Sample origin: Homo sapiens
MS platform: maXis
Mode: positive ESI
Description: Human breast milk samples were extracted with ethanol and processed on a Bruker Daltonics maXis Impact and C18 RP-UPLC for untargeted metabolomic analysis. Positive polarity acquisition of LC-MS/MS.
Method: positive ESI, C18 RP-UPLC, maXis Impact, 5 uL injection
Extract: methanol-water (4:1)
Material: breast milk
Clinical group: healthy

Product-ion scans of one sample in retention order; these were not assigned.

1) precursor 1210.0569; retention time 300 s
- 226.1178 (9999)
- 211.1457 (4172)
- 436.2545 (3361)
- 183.1484 (2602)
- 453.2471 (2351)
- 410.2372 (2293)
- 268.1640 (2229)
- 323.1687 (2202)
- 624.3743 (2055)
- 198.1256 (1726)
- 339.2045 (1681)
- 197.1279 (1568)
- 367.2301 (1559)
- 1143.6345 (1544)

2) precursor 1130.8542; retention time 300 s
- 226.1184 (9999)
- 211.1443 (4826)
- 183.1479 (4592)
- 436.2518 (4133)
- 323.1715 (3701)
- 327.1674 (1991)
- 110.0715 (1892)
- 598.3090 (1795)
- 309.1567 (1782)
- 511.2861 (1780)
- 1059.6124 (1732)
- 453.2457 (1723)
- 624.3672 (1656)
- 354.1741 (1654)

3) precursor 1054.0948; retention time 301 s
- 226.1181 (9999)
- 183.1487 (5195)
- 211.1432 (4345)
- 436.2534 (2851)
- 323.1719 (2729)
- 453.2470 (2163)
- 198.1243 (2016)
- 354.1759 (1907)
- 327.1652 (1705)
- 624.3748 (1632)
- 268.1635 (1482)
- 282.1804 (1465)
- 448.2332 (1284)
- 197.1289 (1266)

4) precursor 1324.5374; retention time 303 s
- 226.1189 (9999)
- 183.1498 (5839)
- 211.1431 (4392)
- 436.2594 (3501)
- 1143.6305 (3264)
- 410.2346 (3056)
- 453.2427 (2693)
- 367.2344 (2563)
- 340.1621 (2397)
- 511.2864 (2273)
- 323.1674 (2206)
- 473.2371 (2169)
- 282.1911 (2152)
- 624.3831 (2084)

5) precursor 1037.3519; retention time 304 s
- 226.1178 (9999)
- 211.1431 (5078)
- 183.1482 (4140)
- 436.2529 (2768)
- 323.1707 (2556)
- 198.1255 (2446)
- 169.1346 (2102)
- 245.1295 (1915)
- 217.1334 (1900)
- 340.1603 (1900)
- 136.0753 (1889)
- 453.2449 (1810)
- 624.3706 (1730)
- 410.2425 (1643)

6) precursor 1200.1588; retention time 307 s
- 226.1186 (9999)
- 183.1490 (3535)
- 436.2555 (3452)
- 624.3633 (3347)
- 511.2900 (3047)
- 598.3054 (2881)
- 286.1387 (2810)
- 323.1703 (2446)
- 129.0998 (2411)
- 1059.6167 (2040)
- 211.1428 (2009)
- 327.1670 (1965)
- 470.2455 (1904)
- 215.1382 (1838)

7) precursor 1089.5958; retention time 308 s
- 226.1189 (9999)
- 268.1282 (6181)
- 183.1489 (5649)
- 381.2123 (5366)
- 211.1445 (5068)
- 286.1398 (4831)
- 436.2564 (4814)
- 399.2234 (4306)
- 323.1729 (4069)
- 511.2835 (3942)
- 624.3682 (3596)
- 354.1777 (3342)
- 327.1682 (2676)
- 598.3026 (2293)

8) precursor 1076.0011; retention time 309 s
- 226.1181 (9999)
- 183.1484 (6552)
- 211.1447 (5405)
- 436.2524 (3674)
- 323.1726 (3274)
- 511.2867 (2837)
- 226.1519 (2661)
- 354.1771 (2534)
- 309.1570 (2435)
- 624.3658 (2326)
- 327.1661 (2296)
- 198.1230 (2119)
- 729.4060 (2007)
- 197.1279 (1977)

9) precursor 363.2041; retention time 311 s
- 237.1009 (9999)
- 219.0910 (3757)
- 201.0802 (1372)
- 255.1217 (994)
- 238.1053 (707)
- 170.9527 (568)
- 226.0501 (564)
- 363.1991 (508)
- 185.0746 (499)
- 261.1353 (499)
- 131.0002 (476)
- 219.2465 (467)
- 249.9002 (467)
- 253.0380 (467)

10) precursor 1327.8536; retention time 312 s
- 226.1188 (9999)
- 286.1400 (5585)
- 268.1272 (4887)
- 436.2529 (4582)
- 399.2226 (4489)
- 211.1425 (4416)
- 381.2132 (4404)
- 511.2856 (4301)
- 470.2433 (3823)
- 624.3691 (3156)
- 1059.6230 (3015)
- 371.2270 (2986)
- 598.3029 (2688)
- 437.2594 (2566)

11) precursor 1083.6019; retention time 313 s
- 226.1188 (9999)
- 183.1478 (4870)
- 211.1431 (4321)
- 323.1713 (3791)
- 268.1289 (3506)
- 624.3691 (3452)
- 286.1400 (2995)
- 436.2548 (2988)
- 598.3020 (2522)
- 399.2243 (2492)
- 381.2129 (2434)
- 371.2264 (2400)
- 354.1773 (2290)
- 511.2844 (2242)

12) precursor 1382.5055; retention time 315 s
- 1363.7358 (9999)
- 1364.7367 (6879)
- 736.3666 (5019)
- 480.3193 (4428)
- 226.1197 (3999)
- 465.2147 (3928)
- 410.2426 (3884)
- 460.2231 (3466)
- 318.1478 (3403)
- 473.2408 (3352)
- 578.3052 (3340)
- 367.2310 (3300)
- 1167.6281 (3276)
- 1284.6930 (3269)

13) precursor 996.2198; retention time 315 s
- 226.1181 (9999)
- 183.1491 (5439)
- 381.2114 (4240)
- 211.1432 (4170)
- 436.2537 (3972)
- 511.2848 (3315)
- 323.1702 (3288)
- 624.3716 (3264)
- 268.1305 (3120)
- 697.3679 (2212)
- 354.1832 (2124)
- 453.2462 (1972)
- 286.1396 (1946)
- 252.1083 (1921)

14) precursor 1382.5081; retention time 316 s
- 1363.7257 (9999)
- 226.1194 (8490)
- 268.1657 (7929)
- 1364.7286 (6166)
- 410.2416 (5854)
- 367.2369 (5385)
- 211.1413 (5263)
- 566.3243 (4765)
- 584.3055 (4443)
- 578.2972 (4384)
- 1284.6970 (4255)
- 453.2414 (4023)
- 480.3190 (3852)
- 183.1479 (3789)

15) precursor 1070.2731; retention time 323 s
- 226.1182 (9999)
- 211.1432 (4890)
- 183.1486 (3645)
- 309.1565 (2080)
- 453.2451 (1870)
- 436.2554 (1860)
- 197.1268 (1716)
- 101.0710 (1706)
- 470.2450 (1700)
- 354.1757 (1656)
- 697.3588 (1643)
- 110.0697 (1637)
- 862.4813 (1625)
- 1059.6240 (1618)

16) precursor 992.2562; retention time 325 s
- 226.1178 (9999)
- 211.1475 (4826)
- 339.2030 (3618)
- 183.1485 (3589)
- 327.1650 (3432)
- 598.3054 (2817)
- 453.2434 (2693)
- 507.2237 (2673)
- 624.3713 (2573)
- 323.1718 (2398)
- 169.0994 (2379)
- 325.1872 (2273)
- 198.1263 (1910)
- 233.1297 (1753)

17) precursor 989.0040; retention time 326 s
- 226.1179 (9999)
- 183.1495 (6401)
- 211.1437 (4558)
- 354.1755 (3481)
- 624.3663 (2583)
- 436.2526 (2578)
- 245.1303 (2472)
- 511.2901 (2408)
- 101.0704 (2245)
- 640.3617 (2165)
- 327.1650 (2129)
- 243.1435 (2124)
- 226.1508 (2060)
- 323.1731 (2060)

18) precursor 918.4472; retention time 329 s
- 226.1190 (9999)
- 183.1490 (3606)
- 198.1215 (3012)
- 323.1754 (2859)
- 211.1445 (2790)
- 136.0775 (2357)
- 624.3683 (2149)
- 115.0882 (1990)
- 511.2860 (1931)
- 436.2546 (1904)
- 354.1835 (1819)
- 217.1342 (1808)
- 507.2262 (1711)
- 199.1053 (1573)

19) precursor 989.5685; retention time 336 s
- 226.1172 (9999)
- 211.1441 (3791)
- 323.1694 (3569)
- 354.1788 (3340)
- 183.1463 (2732)
- 624.3700 (2617)
- 169.1372 (2389)
- 282.1832 (2053)
- 507.2211 (1981)
- 101.0695 (1824)
- 640.3732 (1810)
- 212.1390 (1760)
- 327.1646 (1760)
- 598.3096 (1745)

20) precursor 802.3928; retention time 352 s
- 337.2745 (9999)
- 220.0377 (4174)
- 556.3000 (1699)
- 338.2793 (1616)
- 152.0696 (1123)
- 268.0589 (1023)
- 250.0440 (952)
- 286.0671 (853)
- 555.4599 (846)
- 543.9229 (840)
- 312.1925 (811)
- 802.3888 (729)
- 289.9658 (717)
- 180.0980 (676)

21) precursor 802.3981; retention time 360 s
- 337.2717 (9999)
- 556.3015 (5009)
- 557.3037 (2895)
- 220.0377 (2639)
- 538.2867 (1831)
- 188.0905 (1428)
- 226.1215 (1371)
- 140.0701 (1365)
- 338.2779 (1206)
- 152.0737 (978)
- 586.3013 (887)
- 122.0579 (836)
- 134.0594 (807)
- 604.3157 (802)

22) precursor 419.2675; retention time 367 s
- 265.1321 (9999)
- 247.1220 (6918)
- 229.1124 (1830)
- 283.1404 (1237)
- 211.1002 (1233)
- 266.1361 (1147)

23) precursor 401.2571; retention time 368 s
- 265.1317 (9999)
- 247.1215 (8437)
- 229.1107 (1961)
- 266.1348 (1859)
- 283.1445 (1626)
- 211.1010 (1318)
- 267.1357 (439)
- 248.1246 (428)

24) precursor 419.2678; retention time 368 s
- 265.1327 (9999)
- 247.1215 (6821)
- 229.1115 (1771)
- 283.1458 (1223)
- 266.1338 (870)
- 211.1010 (857)
- 248.1260 (481)

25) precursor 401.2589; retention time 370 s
- 265.1313 (9999)
- 247.1234 (9169)
- 211.1011 (1582)
- 283.1384 (1368)
- 246.9902 (752)
- 229.1126 (738)
- 248.1321 (734)
- 230.1146 (657)
- 317.2118 (657)
- 184.0314 (584)
- 266.1374 (584)
- 357.2388 (538)
- 217.1137 (515)
- 395.1167 (451)

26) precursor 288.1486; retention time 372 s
- 247.1222 (9999)
- 265.1320 (8515)
- 211.1030 (2956)
- 229.1122 (1478)
- 283.1407 (1177)
- 172.1081 (789)
- 207.0513 (776)
- 121.0795 (714)
- 266.1361 (714)
- 180.9657 (707)
- 122.9752 (695)
- 267.1412 (689)
- 109.1025 (651)
- 115.9671 (651)

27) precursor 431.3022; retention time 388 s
- 275.1544 (9999)
- 223.0483 (7426)
- 349.1906 (6425)
- 167.0227 (6279)
- 293.1620 (6249)
- 331.1791 (5478)
- 203.1096 (4868)
- 257.1419 (3747)
- 130.9993 (3708)
- 149.0122 (3549)
- 239.1299 (3022)
- 294.1957 (2917)
- 257.2151 (1918)
- 112.0285 (1384)

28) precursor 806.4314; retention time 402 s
- 341.3027 (9999)
- 560.3300 (6899)
- 561.3378 (3698)
- 342.3086 (2763)
- 771.4104 (1688)
- 590.3413 (1512)
- 140.0709 (1160)
- 542.3189 (1062)
- 220.0318 (1020)
- 806.4325 (998)
- 250.0508 (949)
- 268.0707 (921)
- 770.4203 (858)
- 608.3512 (823)

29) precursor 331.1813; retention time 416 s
- 275.1542 (9999)
- 149.0624 (1957)
- 167.0237 (1795)
- 293.1742 (1647)
- 131.0025 (1428)
- 149.0118 (1234)
- 257.1407 (1150)
- 131.9814 (1020)
- 239.1347 (1014)
- 276.1548 (969)
- 105.0359 (885)
- 309.1427 (853)
- 193.1057 (775)
- 134.9755 (756)

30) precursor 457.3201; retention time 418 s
- 275.1529 (9999)
- 293.1645 (3879)
- 257.1424 (2951)
- 276.1592 (1326)
- 239.1321 (1243)
- 311.1733 (682)
- 294.1693 (615)
- 277.1863 (516)

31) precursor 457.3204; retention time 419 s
- 275.1521 (9999)
- 293.1630 (3659)
- 257.1411 (2583)
- 239.1318 (1618)
- 276.1569 (970)
- 294.1670 (685)
- 277.1863 (530)
- 311.1735 (530)

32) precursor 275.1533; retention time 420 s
- 275.1527 (9999)
- 257.1396 (1655)
- 239.1302 (1462)
- 258.1418 (471)
- 141.0203 (244)
- 171.0422 (194)
- 259.1381 (192)
- 202.0308 (173)
- 165.0089 (167)
- 147.0420 (162)
- 261.1415 (159)
- 230.9580 (148)
- 273.1603 (148)
- 165.0507 (144)

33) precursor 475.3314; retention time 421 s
- 275.1527 (9999)
- 293.1637 (4428)
- 257.1429 (2126)
- 276.1531 (785)
- 239.1344 (456)

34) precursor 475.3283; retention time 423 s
- 275.1523 (9999)
- 293.1631 (8280)
- 257.1460 (3064)
- 239.1336 (2049)
- 276.1562 (1295)
- 258.1443 (912)
- 311.1703 (602)
- 90.9771 (516)
- 244.0916 (481)
- 131.0042 (477)
- 157.0818 (450)
- 186.0178 (423)
- 341.2050 (423)
- 439.3080 (415)

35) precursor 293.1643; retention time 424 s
- 275.1511 (9999)
- 239.1308 (2326)
- 257.1438 (2265)
- 293.1633 (2123)
- 276.1561 (1201)
- 258.1454 (882)
- 134.1062 (493)

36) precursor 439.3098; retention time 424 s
- 275.1520 (9999)
- 293.1624 (3942)
- 257.1463 (1621)
- 239.1333 (1129)
- 276.1552 (906)
- 277.1586 (780)
- 263.0254 (405)
- 298.1667 (401)

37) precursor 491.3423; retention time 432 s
- 301.1688 (9999)
- 283.1575 (6923)
- 265.1479 (5751)
- 302.1707 (2937)
- 303.1801 (1030)
- 266.1517 (895)
- 284.1604 (784)
- 405.1439 (706)
- 342.1737 (701)
- 245.1122 (619)
- 323.1096 (576)
- 333.1579 (498)
- 167.0228 (484)
- 256.0735 (484)

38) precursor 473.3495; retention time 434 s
- 303.1840 (9999)
- 223.0484 (6147)
- 359.2111 (5620)
- 322.2276 (4846)
- 217.1272 (4665)
- 377.2216 (3108)
- 285.1738 (2693)
- 167.0213 (2401)
- 321.1948 (2123)
- 112.0285 (2005)
- 149.0113 (1918)
- 267.1629 (1858)
- 285.2418 (1304)
- 211.2068 (1059)

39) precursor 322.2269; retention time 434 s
- 303.1852 (9999)
- 167.0242 (3708)
- 149.0125 (3586)
- 285.1734 (2946)
- 131.0009 (2435)
- 267.1636 (2082)
- 304.1884 (1960)
- 95.0850 (1507)
- 285.2447 (1406)
- 112.0250 (754)
- 286.1786 (724)
- 223.0512 (687)
- 305.1967 (679)
- 268.1679 (676)

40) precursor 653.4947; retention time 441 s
- 351.2496 (9999)
- 325.2348 (9330)
- 326.2377 (2180)
- 352.2535 (1966)
- 315.1630 (1025)
- 347.2372 (766)
- 285.1704 (549)
- 335.2516 (530)
- 317.1852 (514)
- 329.2014 (507)
- 180.1047 (499)
- 322.7307 (492)
- 341.2328 (457)
- 505.2418 (453)

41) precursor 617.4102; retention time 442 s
- 315.1645 (9999)
- 333.1755 (3427)
- 316.1698 (2043)
- 335.1888 (869)
- 476.0066 (869)
- 303.1828 (657)
- 317.1681 (539)
- 540.0048 (514)

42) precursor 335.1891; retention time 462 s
- 335.1902 (9999)
- 317.1794 (8412)
- 318.1827 (3117)
- 140.9858 (2009)
- 203.0207 (1960)
- 174.9878 (1780)
- 191.0018 (1731)
- 333.1511 (1644)
- 165.0073 (1542)
- 170.9961 (1527)
- 157.0203 (1284)
- 176.9907 (1265)
- 185.0103 (1158)
- 131.0044 (1080)

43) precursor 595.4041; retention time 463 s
- 335.1902 (9999)
- 317.1791 (9184)
- 336.1926 (1712)
- 318.1832 (1621)

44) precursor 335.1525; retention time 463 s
- 317.1796 (9999)
- 142.9787 (2926)
- 140.9867 (2761)
- 185.0114 (2461)
- 189.0023 (2404)
- 174.9903 (2045)
- 165.0024 (1858)
- 318.1843 (1654)
- 182.9928 (1529)
- 170.9942 (1494)
- 159.0104 (1420)
- 153.9976 (1398)
- 166.9971 (1340)
- 198.0169 (1279)

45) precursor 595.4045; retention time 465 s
- 335.1885 (9999)
- 317.1794 (7040)
- 336.1945 (2614)
- 318.1834 (1570)
- 353.2004 (663)

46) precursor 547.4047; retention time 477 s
- 311.1882 (9999)
- 329.1983 (8324)
- 293.1745 (1741)
- 312.1967 (1028)
- 330.1990 (795)
- 353.2697 (774)
- 195.0260 (740)
- 191.0298 (699)
- 313.1936 (672)
- 263.1654 (658)
- 532.9980 (624)
- 311.3153 (617)
- 187.0618 (610)
- 509.3860 (589)

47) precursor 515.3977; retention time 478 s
- 331.2168 (9999)
- 223.0496 (7782)
- 350.2567 (4802)
- 387.2461 (4543)
- 231.1432 (3169)
- 405.2533 (2693)
- 295.1954 (2448)
- 350.7570 (2368)
- 167.0224 (2059)
- 313.2054 (2010)
- 112.0276 (1747)
- 313.2784 (1739)
- 149.0115 (1736)
- 131.0026 (1556)

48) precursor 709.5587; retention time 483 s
- 353.2681 (9999)
- 379.2830 (6308)
- 380.2850 (2231)
- 354.2747 (1297)
- 343.1968 (1138)
- 377.3119 (430)
- 428.2594 (401)

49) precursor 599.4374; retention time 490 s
- 337.2067 (9999)
- 319.1963 (2529)
- 355.2169 (2420)
- 338.2086 (1775)
- 320.1981 (462)

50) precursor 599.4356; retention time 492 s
- 337.2066 (9999)
- 319.1940 (2541)
- 355.2167 (2129)
- 338.2123 (1388)
- 320.2019 (518)

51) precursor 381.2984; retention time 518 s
- 189.0076 (9999)
- 185.0117 (9672)
- 174.9898 (8481)
- 203.0221 (5961)
- 130.9993 (5810)
- 170.9951 (5737)
- 199.0282 (5068)
- 143.0014 (4148)
- 171.0317 (3510)
- 132.9929 (3227)
- 381.2996 (3034)
- 187.0066 (3008)
- 157.0185 (3000)
- 181.0505 (2820)

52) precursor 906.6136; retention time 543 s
- 603.5341 (9999)
- 604.5437 (6811)
- 305.9823 (2773)
- 605.5402 (2479)
- 220.0354 (1747)
- 283.9989 (1716)
- 304.0857 (1459)
- 283.0221 (1141)
- 602.5212 (1135)
- 601.5341 (1074)
- 104.1077 (1008)
- 822.5712 (894)
- 303.9901 (840)
- 306.9752 (828)

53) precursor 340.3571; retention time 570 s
- 340.3600 (9999)
- 338.3450 (1578)
- 88.0779 (1272)
- 199.0326 (808)
- 93.0691 (625)
- 149.1536 (587)
- 133.0706 (560)
- 194.0556 (539)
- 296.3088 (512)
- 295.1774 (469)
- 209.1883 (442)
- 247.9166 (436)
- 219.8693 (420)

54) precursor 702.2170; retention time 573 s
- 355.0704 (9999)
- 184.0740 (8105)
- 359.0300 (7568)
- 299.0634 (7197)
- 223.0637 (4245)
- 285.0108 (4096)
- 356.0725 (3403)
- 360.0338 (2527)
- 225.0436 (2490)
- 371.1039 (2395)
- 167.0606 (2108)
- 429.0870 (2066)
- 357.0675 (1810)
- 373.0838 (1748)

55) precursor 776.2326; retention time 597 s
- 355.0716 (9999)
- 359.0307 (6210)
- 299.0639 (5771)
- 223.0639 (4543)
- 356.0710 (3676)
- 371.1003 (3059)
- 285.0095 (2722)
- 300.0649 (1936)
- 373.0851 (1806)
- 225.0429 (1799)
- 429.0907 (1648)
- 281.0509 (1400)
- 360.0325 (1251)
- 372.1043 (1244)

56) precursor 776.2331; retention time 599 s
- 355.0701 (9999)
- 299.0614 (7572)
- 359.0318 (4919)
- 356.0715 (4660)
- 223.0630 (4533)
- 371.1011 (2761)
- 285.0097 (2593)
- 225.0444 (2301)
- 357.0649 (1992)
- 429.0861 (1963)
- 300.0603 (1922)
- 281.0520 (1578)
- 360.0302 (1503)
- 167.0573 (1020)

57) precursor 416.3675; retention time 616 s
- 151.0761 (9999)
- 150.0674 (2352)
- 191.1083 (1931)
- 150.0911 (748)
- 177.0910 (585)
- 152.0838 (511)
- 219.1402 (421)

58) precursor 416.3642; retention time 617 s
- 151.0762 (9999)
- 191.1064 (2795)
- 150.0670 (2049)
- 416.3672 (2007)
- 152.0809 (1537)
- 123.0824 (724)
- 177.0916 (541)
- 124.0851 (491)
- 163.1117 (491)

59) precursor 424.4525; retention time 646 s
- 424.4548 (9999)
- 200.2062 (1038)
- 185.0177 (702)
- 101.0577 (687)
- 227.0289 (646)
- 180.9919 (631)
- 105.0706 (550)
- 228.2352 (519)
- 359.2015 (509)
- 144.1354 (499)
- 251.0622 (483)
- 177.1100 (463)
- 139.0074 (428)
- 158.0843 (422)

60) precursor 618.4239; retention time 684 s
- 540.0045 (9999)
- 558.0067 (6191)
- 477.9877 (3676)
- 393.9667 (2844)
- 137.1304 (2167)
- 288.9282 (1991)
- 207.9783 (1969)
- 135.0557 (1925)
- 237.2186 (1925)
- 186.1203 (1860)
- 301.0647 (1860)
- 229.0425 (1794)
- 456.9865 (1794)
- 185.0083 (1706)
